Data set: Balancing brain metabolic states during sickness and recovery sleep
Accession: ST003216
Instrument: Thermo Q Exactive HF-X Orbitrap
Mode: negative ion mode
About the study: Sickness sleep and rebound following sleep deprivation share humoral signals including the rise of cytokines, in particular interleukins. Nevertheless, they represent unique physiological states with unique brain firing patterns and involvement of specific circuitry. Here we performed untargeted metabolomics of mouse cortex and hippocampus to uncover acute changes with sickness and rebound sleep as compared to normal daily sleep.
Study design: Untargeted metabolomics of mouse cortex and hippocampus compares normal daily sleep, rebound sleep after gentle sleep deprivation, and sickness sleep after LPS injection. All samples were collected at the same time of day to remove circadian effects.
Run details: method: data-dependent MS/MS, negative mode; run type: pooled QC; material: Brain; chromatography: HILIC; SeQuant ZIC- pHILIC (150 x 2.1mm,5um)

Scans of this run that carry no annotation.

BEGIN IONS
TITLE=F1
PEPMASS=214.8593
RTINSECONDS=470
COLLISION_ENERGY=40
63.9605 3
78.9592 4
97.9313 4
100.9337 8
114.9340 46
115.9206 7
116.9284 41
127.0767 4
197.8566 100
214.8596 69
END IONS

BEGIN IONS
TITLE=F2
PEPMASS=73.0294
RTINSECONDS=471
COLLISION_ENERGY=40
71.0140 1
73.0294 100
END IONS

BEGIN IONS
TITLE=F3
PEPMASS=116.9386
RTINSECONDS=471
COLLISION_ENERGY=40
99.9257 100
END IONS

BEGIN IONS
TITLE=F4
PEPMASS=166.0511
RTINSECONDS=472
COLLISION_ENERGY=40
68.9956 3
79.9573 54
80.9651 4
150.0090 1
166.0542 100
END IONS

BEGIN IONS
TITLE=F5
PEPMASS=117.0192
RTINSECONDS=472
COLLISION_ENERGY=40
99.9257 100
END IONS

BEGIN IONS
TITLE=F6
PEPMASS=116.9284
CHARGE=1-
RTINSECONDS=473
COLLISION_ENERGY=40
62.2840 2
99.9259 2
100.9258 100
END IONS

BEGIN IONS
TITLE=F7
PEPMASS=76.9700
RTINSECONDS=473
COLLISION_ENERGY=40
59.9671 2
59.9851 1
76.9700 100
END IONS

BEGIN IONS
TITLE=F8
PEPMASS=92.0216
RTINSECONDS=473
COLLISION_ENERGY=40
59.9672 5
60.9665 8
74.9907 23
75.9618 3
75.9902 100
75.9943 14
92.0207 15
END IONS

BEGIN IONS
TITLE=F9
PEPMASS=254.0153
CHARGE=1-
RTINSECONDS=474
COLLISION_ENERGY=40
61.9882 100
END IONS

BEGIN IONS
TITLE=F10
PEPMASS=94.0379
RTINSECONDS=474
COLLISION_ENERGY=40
66.0349 5
75.9902 2
76.9700 100
94.0377 63
END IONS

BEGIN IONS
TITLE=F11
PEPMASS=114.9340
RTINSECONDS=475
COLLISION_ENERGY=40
71.0136 1
71.0502 6
97.0293 1
97.9312 22
114.9340 100
END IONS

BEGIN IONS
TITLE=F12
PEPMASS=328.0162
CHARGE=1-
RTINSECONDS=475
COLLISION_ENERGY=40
99.9257 6
116.9284 100
166.0546 3
END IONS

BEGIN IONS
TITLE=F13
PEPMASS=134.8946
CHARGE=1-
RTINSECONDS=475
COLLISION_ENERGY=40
75.0087 7
90.9237 5
107.0498 8
109.9419 7
134.8946 100
END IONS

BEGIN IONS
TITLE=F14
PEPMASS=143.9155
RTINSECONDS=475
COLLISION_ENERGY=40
99.9258 100
100.9256 3
121.1358 2
143.9161 11
END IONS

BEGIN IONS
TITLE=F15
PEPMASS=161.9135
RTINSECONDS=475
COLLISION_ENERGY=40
115.9206 100
161.9137 16
END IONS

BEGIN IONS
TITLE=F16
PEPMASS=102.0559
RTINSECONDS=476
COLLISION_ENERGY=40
59.0134 3
61.9881 6
73.0295 39
102.0560 100
END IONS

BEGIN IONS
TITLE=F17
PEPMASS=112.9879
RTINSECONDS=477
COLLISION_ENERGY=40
57.0344 3
68.9957 100
85.0294 5
112.9857 4
END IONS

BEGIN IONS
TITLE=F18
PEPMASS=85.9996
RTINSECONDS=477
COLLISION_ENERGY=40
60.9361 1
85.9996 100
END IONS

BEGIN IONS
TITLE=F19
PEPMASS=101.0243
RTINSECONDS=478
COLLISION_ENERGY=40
57.0344 54
101.0244 100
END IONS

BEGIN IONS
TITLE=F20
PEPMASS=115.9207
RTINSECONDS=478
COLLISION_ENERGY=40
99.9257 100
115.9207 32
END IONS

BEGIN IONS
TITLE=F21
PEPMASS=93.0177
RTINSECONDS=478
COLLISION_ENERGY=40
65.0395 31
73.0115 36
74.9907 100
76.9875 61
END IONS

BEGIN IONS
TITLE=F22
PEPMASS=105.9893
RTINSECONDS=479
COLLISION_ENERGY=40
59.9963 100
78.9590 20
105.9893 14
END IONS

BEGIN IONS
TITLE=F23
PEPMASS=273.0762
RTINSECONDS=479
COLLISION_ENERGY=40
61.9882 7
78.9590 4
99.9256 4
116.9284 100
180.8999 3
236.8620 3
254.8726 3
END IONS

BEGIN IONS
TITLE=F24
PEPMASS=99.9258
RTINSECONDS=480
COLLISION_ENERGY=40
58.0295 5
99.9258 100
END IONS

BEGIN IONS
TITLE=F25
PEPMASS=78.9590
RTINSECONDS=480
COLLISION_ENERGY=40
78.9189 5
78.9590 100
END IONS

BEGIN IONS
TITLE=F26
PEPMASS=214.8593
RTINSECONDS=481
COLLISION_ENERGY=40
78.9587 2
97.9312 4
99.9256 3
100.9334 4
114.9340 36
115.9208 4
116.9285 41
127.0776 3
196.9247 3
197.8355 4
197.8566 100
214.8593 64
END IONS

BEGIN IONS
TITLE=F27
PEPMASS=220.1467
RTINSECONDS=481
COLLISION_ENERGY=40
55.0363 1
55.0444 1
55.0469 1
148.0534 7
205.1235 31
217.9530 1
220.1472 100
END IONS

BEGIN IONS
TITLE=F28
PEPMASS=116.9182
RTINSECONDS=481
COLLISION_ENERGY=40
99.9258 100
END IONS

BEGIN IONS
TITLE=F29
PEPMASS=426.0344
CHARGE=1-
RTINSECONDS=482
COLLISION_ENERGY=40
87.0088 8
116.9284 100
127.9768 6
212.1908 5
328.0112 13
END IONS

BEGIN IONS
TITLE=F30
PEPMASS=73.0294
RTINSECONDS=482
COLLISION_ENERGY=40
71.0139 1
73.0294 100
END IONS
